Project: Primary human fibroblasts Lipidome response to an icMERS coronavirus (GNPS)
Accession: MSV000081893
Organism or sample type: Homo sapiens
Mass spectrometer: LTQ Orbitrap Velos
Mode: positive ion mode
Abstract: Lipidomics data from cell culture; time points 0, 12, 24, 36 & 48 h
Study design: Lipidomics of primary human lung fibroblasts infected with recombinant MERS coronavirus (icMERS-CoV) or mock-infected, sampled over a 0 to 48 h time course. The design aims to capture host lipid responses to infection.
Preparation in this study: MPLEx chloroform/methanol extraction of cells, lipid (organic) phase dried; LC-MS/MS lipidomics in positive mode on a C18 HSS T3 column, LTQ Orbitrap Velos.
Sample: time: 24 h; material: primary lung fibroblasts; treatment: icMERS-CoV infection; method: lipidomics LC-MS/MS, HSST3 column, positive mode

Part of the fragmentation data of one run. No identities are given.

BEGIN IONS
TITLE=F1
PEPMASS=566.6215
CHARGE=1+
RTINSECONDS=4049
267.304 10
281.348 13
282.318 18
298.349 7
309.385 14
310.368 9
327.387 4
328.403 4
370.437 18
536.711 3
547.661 6
548.711 28
549.667 100
END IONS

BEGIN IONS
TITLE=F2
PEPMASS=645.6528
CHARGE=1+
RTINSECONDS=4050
281.242 4
295.274 5
309.304 5
323.342 7
337.369 7
351.366 8
365.360 7
379.425 10
393.419 9
407.423 10
421.493 11
435.521 10
449.520 11
463.502 11
477.579 10
491.545 10
505.565 10
519.573 11
533.620 8
543.635 5
547.628 8
561.633 13
575.771 7
587.707 6
589.692 7
609.780 10
627.037 7
627.756 100
END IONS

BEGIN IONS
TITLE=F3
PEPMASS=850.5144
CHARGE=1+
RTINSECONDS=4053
184.007 60
184.808 5
522.681 9
526.514 5
576.762 17
594.437 6
662.927 5
670.949 6
684.968 7
709.851 18
728.947 5
762.621 7
763.750 10
790.837 15
791.802 57
792.837 13
794.793 16
807.732 6
814.267 5
815.287 8
815.953 6
816.934 5
818.572 10
821.265 7
823.008 5
831.970 46
832.961 100
833.775 17
END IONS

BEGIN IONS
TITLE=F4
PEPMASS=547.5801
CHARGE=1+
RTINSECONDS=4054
123.162 5
151.065 12
165.154 6
179.137 5
193.150 11
235.270 7
278.318 7
281.340 4
295.266 8
306.308 11
309.365 9
323.383 6
337.353 9
351.378 8
361.334 6
365.412 9
379.442 13
393.439 12
421.452 12
435.473 11
449.542 9
463.534 12
474.549 9
477.551 8
491.531 9
528.669 6
529.616 100
530.586 36
END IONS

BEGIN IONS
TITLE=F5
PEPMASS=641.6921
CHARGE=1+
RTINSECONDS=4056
524.682 100
525.447 4
623.767 3
END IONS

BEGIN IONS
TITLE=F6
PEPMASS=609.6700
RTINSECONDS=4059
221.129 3
281.065 4
355.127 100
356.091 4
371.163 8
553.656 4
563.806 7
577.260 4
590.783 23
591.753 35
592.906 12
END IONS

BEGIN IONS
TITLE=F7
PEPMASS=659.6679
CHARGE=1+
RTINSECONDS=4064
267.215 7
281.247 7
295.276 7
309.299 7
323.348 9
337.345 7
351.292 8
365.325 8
379.422 7
393.485 9
407.454 8
421.455 6
435.460 7
449.527 9
463.499 7
477.534 8
491.541 8
505.683 6
519.572 6
561.696 7
575.613 9
601.729 8
603.751 8
613.750 7
623.732 10
640.864 10
641.751 100
642.759 8
END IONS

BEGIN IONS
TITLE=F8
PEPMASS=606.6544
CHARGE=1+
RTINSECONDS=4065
265.325 13
284.339 23
548.707 34
556.757 15
562.870 10
578.771 32
587.784 19
588.771 100
589.865 16
END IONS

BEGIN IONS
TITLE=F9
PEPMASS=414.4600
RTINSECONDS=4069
358.438 100
359.093 4
END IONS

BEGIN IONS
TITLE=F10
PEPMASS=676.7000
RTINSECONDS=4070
354.377 3
393.451 4
410.455 4
603.701 6
604.782 8
616.760 4
618.767 11
620.745 5
630.769 4
640.843 8
641.851 12
643.850 6
644.769 14
648.851 7
657.850 8
658.812 100
659.771 77
END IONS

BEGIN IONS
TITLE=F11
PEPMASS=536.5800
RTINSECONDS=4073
281.080 21
503.209 34
517.925 4
519.191 100
END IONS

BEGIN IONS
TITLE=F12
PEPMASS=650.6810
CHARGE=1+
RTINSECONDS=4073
295.278 16
323.353 19
326.338 22
340.372 5
354.398 19
368.397 3
537.732 3
590.696 5
592.691 5
604.770 3
615.791 3
631.940 4
632.797 100
633.745 21
END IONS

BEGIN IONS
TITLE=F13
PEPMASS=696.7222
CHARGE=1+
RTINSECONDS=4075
352.401 13
356.432 4
410.480 5
440.522 70
454.512 21
550.658 7
551.782 10
564.766 17
565.722 30
579.805 4
583.716 4
589.718 5
608.792 4
622.844 4
631.719 5
633.771 6
636.673 9
638.730 7
639.724 4
640.730 5
643.885 4
650.853 7
660.891 7
661.773 8
663.001 7
677.925 22
678.813 100
679.666 25
END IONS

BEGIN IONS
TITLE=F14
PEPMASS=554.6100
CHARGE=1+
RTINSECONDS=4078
535.915 48
536.898 2
554.616 100
END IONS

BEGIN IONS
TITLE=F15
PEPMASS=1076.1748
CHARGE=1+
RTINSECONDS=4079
296.330 8
524.575 100
525.578 71
538.590 6
539.594 4
552.606 100
553.609 77
END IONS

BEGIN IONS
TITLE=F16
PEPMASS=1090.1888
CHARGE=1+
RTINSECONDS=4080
282.315 10
296.330 29
297.334 4
300.325 3
520.580 5
534.596 6
538.590 100
539.594 29
552.606 100
553.609 29
END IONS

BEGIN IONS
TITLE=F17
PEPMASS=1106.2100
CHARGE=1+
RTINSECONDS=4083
296.330 4
552.606 49
553.609 100
554.612 49
END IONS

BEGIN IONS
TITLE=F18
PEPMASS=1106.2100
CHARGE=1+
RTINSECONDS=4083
552.876 54
553.758 100
554.644 47
END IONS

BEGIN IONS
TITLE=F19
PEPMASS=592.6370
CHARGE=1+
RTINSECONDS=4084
574.764 100
END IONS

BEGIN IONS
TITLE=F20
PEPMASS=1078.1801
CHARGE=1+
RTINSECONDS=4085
296.330 6
297.334 5
524.575 50
525.578 95
526.582 47
552.606 47
553.609 100
554.613 54
END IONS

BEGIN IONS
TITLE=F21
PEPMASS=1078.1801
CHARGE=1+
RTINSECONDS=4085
524.752 53
525.688 88
526.635 36
552.747 55
553.696 100
554.672 47
END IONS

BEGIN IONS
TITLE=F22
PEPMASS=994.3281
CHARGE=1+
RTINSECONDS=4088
97.872 4
114.952 4
148.819 5
149.044 62
167.055 14
220.102 5
221.083 100
225.042 92
239.094 63
281.050 35
295.102 19
299.061 52
355.069 14
359.026 8
361.979 4
392.697 5
398.090 4
440.759 4
469.082 5
498.902 6
657.530 5
762.505 6
795.051 6
886.050 5
END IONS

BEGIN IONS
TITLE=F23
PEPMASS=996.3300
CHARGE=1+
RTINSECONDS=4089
207.007 15
208.092 4
209.042 5
221.030 75
222.000 22
223.080 15
266.992 5
281.000 32
282.099 20
283.063 13
295.048 69
296.076 27
297.111 27
357.158 4
369.086 100
370.133 46
371.095 61
443.054 10
444.211 7
658.558 12
908.112 7
924.965 4
936.905 10
937.928 10
939.081 5
978.038 40
979.118 56
979.946 7
END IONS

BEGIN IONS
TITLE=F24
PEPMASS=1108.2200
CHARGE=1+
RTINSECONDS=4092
297.335 4
552.606 16
553.609 66
554.613 100
555.616 63
556.618 16
END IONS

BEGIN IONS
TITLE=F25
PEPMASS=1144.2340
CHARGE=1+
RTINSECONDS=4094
487.468 4
515.569 5
533.455 9
538.533 5
539.746 10
540.544 6
552.740 43
555.542 5
561.573 7
592.717 100
594.670 9
603.914 5
606.911 6
759.883 45
805.708 5
891.646 7
892.634 4
984.034 4
1054.036 4
1056.257 5
1070.115 6
1084.261 12
1085.103 4
1086.282 4
1108.228 5
1112.176 23
1126.113 58
1127.106 8
END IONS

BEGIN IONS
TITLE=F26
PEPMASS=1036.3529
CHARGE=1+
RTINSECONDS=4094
90.956 41
106.970 42
114.860 46
116.840 47
125.885 39
125.997 44
147.089 40
210.107 56
325.886 48
416.825 47
483.530 55
542.195 46
547.794 48
581.277 41
632.990 41
661.452 56
746.568 54
1018.974 100
END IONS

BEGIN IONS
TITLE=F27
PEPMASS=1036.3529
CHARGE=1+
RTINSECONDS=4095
408.424 6
428.523 7
431.341 7
476.427 9
554.633 8
607.334 7
629.686 8
727.771 7
752.820 6
896.986 7
925.018 6
936.176 8
950.194 11
976.202 10
977.239 17
977.983 20
979.176 15
980.108 16
993.031 8
994.199 6
1000.939 12
1002.047 14
1005.239 7
1005.997 8
1009.081 8
1019.173 95
1020.023 100
1020.901 9
END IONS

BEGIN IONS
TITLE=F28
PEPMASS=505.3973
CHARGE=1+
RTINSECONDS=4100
111.141 3
151.159 4
193.219 4
253.230 5
281.226 5
283.126 10
361.432 5
393.435 4
429.479 5
431.420 4
445.511 7
449.519 4
459.788 3
469.564 7
487.573 100
488.493 9
489.226 5
496.992 4
END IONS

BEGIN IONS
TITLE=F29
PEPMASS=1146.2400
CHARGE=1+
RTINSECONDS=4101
552.733 49
593.797 4
594.758 100
595.497 3
759.874 8
1114.130 4
1128.262 13
END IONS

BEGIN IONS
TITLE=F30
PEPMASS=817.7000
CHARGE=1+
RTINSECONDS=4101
184.081 100
185.042 17
186.065 5
496.606 4
518.527 6
521.607 8
522.611 10
544.573 7
545.580 13
546.577 21
547.641 6
548.594 8
549.599 13
550.613 25
561.740 4
571.623 5
572.604 11
574.605 6
576.710 5
676.845 7
757.859 7
758.786 4
759.843 4
781.969 6
782.836 9
799.070 15
799.906 60
800.844 74
END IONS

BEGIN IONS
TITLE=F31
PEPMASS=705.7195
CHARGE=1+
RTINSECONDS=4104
95.085 4
97.101 4
109.101 6
111.117 4
123.117 5
184.073 100
185.076 10
398.395 4
574.586 10
579.358 4
687.718 6
END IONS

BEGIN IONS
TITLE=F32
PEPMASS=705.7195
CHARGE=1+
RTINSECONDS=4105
184.046 16
564.754 6
574.689 30
579.486 11
644.589 4
645.743 10
646.782 3
647.774 3
658.945 3
659.875 4
660.955 3
669.827 10
673.785 6
677.965 5
686.919 31
687.855 100
688.783 19
END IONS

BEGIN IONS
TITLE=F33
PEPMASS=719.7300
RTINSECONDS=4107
184.011 11
449.507 3
452.522 5
574.817 4
578.611 68
593.385 3
645.702 3
647.832 4
658.915 6
659.751 11
660.748 8
661.749 7
662.751 9
663.800 10
673.857 5
674.752 4
682.888 3
683.824 11
684.901 7
685.946 3
686.855 3
687.946 6
691.843 5
700.849 33
701.810 100
702.785 18
END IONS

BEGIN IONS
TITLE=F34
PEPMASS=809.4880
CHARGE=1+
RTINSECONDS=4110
146.981 8
184.073 100
185.076 10
626.582 11
750.582 5
END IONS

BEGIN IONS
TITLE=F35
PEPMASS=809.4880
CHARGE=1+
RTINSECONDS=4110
184.040 27
185.000 6
340.007 15
417.482 46
435.475 93
527.499 8
552.550 5
555.568 9
569.652 4
624.693 3
625.693 6
626.721 8
711.798 4
735.633 4
749.612 27
750.693 100
751.740 8
752.848 6
753.708 10
763.969 3
765.913 4
766.873 3
790.965 22
791.883 51
792.606 24
END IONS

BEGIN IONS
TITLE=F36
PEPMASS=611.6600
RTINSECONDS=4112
121.101 4
149.044 11
177.162 4
191.178 8
221.083 17
222.084 11
239.094 13
240.094 6
281.050 9
282.051 5
285.009 10
286.008 7
286.215 12
287.219 9
299.061 15
300.060 9
300.325 3
301.329 8
302.331 4
355.069 64
356.069 100
357.389 4
400.982 4
401.985 6
415.034 5
416.036 9
490.059 4
592.667 5
END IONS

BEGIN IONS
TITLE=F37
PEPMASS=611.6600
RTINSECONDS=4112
191.219 4
220.994 4
281.085 6
282.204 4
286.257 3
287.285 5
301.326 6
302.349 3
355.105 83
356.119 100
357.135 48
371.057 4
372.322 15
373.394 13
547.653 4
551.553 4
555.658 3
578.191 7
579.346 4
592.754 12
593.672 27
594.461 13
END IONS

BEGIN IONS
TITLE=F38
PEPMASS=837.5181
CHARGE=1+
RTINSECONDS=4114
339.970 12
445.483 49
462.704 5
463.539 100
777.846 6
778.728 66
779.748 3
780.734 5
781.732 5
819.021 4
820.049 12
820.686 9
END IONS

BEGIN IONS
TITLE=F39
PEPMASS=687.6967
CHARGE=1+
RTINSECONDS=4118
365.406 6
393.439 6
407.444 6
421.465 7
431.306 7
463.551 7
477.568 9
491.588 9
505.592 8
519.617 8
533.702 7
547.641 8
553.730 7
554.728 20
555.736 36
556.719 13
561.658 10
571.667 6
575.697 6
585.706 5
589.711 6
603.714 9
627.747 6
629.769 7
631.847 5
651.778 12
668.828 9
669.807 100
END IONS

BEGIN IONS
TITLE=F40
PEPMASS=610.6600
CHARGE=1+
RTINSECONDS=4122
149.044 18
167.056 6
171.112 6
221.083 35
239.095 18
266.997 6
281.050 17
282.314 6
285.009 35
296.330 17
297.333 22
299.061 24
300.326 41
301.328 44
302.332 9
344.974 6
352.391 9
353.395 17
354.399 5
355.069 100
356.387 16
357.391 28
358.394 7
400.983 13
415.035 8
418.993 10
591.661 18
592.666 8
END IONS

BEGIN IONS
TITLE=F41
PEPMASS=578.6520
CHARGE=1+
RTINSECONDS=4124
95.085 23
268.299 21
294.315 70
296.330 24
322.346 26
324.362 75
560.612 100
END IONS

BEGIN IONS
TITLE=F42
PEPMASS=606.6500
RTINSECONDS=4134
284.325 76
300.340 15
312.369 6
326.361 4
340.400 100
350.407 3
356.423 15
588.736 14
589.749 4
END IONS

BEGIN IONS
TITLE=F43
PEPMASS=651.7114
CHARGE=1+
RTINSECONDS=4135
295.357 7
296.350 7
323.378 12
324.371 6
354.373 5
383.444 7
395.483 5
576.761 4
591.571 12
593.752 7
594.772 3
595.738 11
605.837 7
616.772 7
619.701 5
623.964 5
632.905 17
633.784 100
634.761 39
END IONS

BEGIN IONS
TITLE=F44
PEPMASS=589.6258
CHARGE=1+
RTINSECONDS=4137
137.085 4
151.118 8
165.109 4
193.148 7
295.282 5
309.337 8
323.367 7
337.410 9
348.398 6
351.409 7
365.437 10
379.425 11
393.441 11
407.481 11
421.474 12
435.491 11
449.537 9
463.540 11
477.568 12
491.598 7
505.616 14
519.631 12
533.647 8
545.607 4
553.696 4
570.853 6
571.709 100
572.792 6
END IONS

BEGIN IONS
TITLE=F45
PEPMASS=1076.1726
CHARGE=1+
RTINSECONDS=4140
268.299 9
296.330 27
506.564 5
524.574 95
534.596 5
552.606 100
END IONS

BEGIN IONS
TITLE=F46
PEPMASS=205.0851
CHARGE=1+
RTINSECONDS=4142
95.115 16
121.042 4
135.124 17
145.105 11
147.181 16
149.101 100
163.121 32
164.044 27
166.023 14
186.146 4
187.138 55
188.191 20
END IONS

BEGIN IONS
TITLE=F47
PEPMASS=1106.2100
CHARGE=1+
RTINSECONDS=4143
296.330 4
552.606 55
553.609 100
554.613 54
END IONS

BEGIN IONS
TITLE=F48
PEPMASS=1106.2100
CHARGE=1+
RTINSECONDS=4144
552.784 53
553.734 100
554.683 51
END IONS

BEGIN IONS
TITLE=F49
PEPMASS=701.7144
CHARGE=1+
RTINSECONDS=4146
267.255 6
281.320 6
309.307 6
323.329 7
337.333 6
351.366 9
365.379 9
379.401 7
393.421 8
407.439 7
421.451 6
463.503 7
477.525 6
491.522 8
505.587 6
519.616 6
533.701 7
561.629 6
575.616 6
617.735 6
641.773 6
643.714 7
645.734 6
655.808 6
665.803 10
682.867 9
683.787 100
684.636 6
END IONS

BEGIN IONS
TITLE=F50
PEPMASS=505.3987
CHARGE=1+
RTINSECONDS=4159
123.161 5
125.164 3
137.153 5
151.179 5
239.224 3
253.228 4
281.308 10
283.228 5
365.430 4
377.961 5
403.436 5
417.382 5
429.380 5
447.437 8
449.438 6
461.493 5
463.720 3
469.561 8
477.528 5
487.585 100
488.573 8
496.911 5
END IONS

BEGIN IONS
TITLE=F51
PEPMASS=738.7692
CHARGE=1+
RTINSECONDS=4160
191.204 6
361.399 7
378.338 19
439.515 5
521.567 4
597.679 8
607.114 7
607.792 31
614.880 6
631.833 7
650.867 10
652.912 5
655.800 9
666.818 8
667.805 4
673.812 12
678.771 12
680.771 18
682.804 10
685.870 6
694.769 8
695.840 4
702.977 5
703.872 16
710.888 4
719.938 6
720.852 100
721.899 27
END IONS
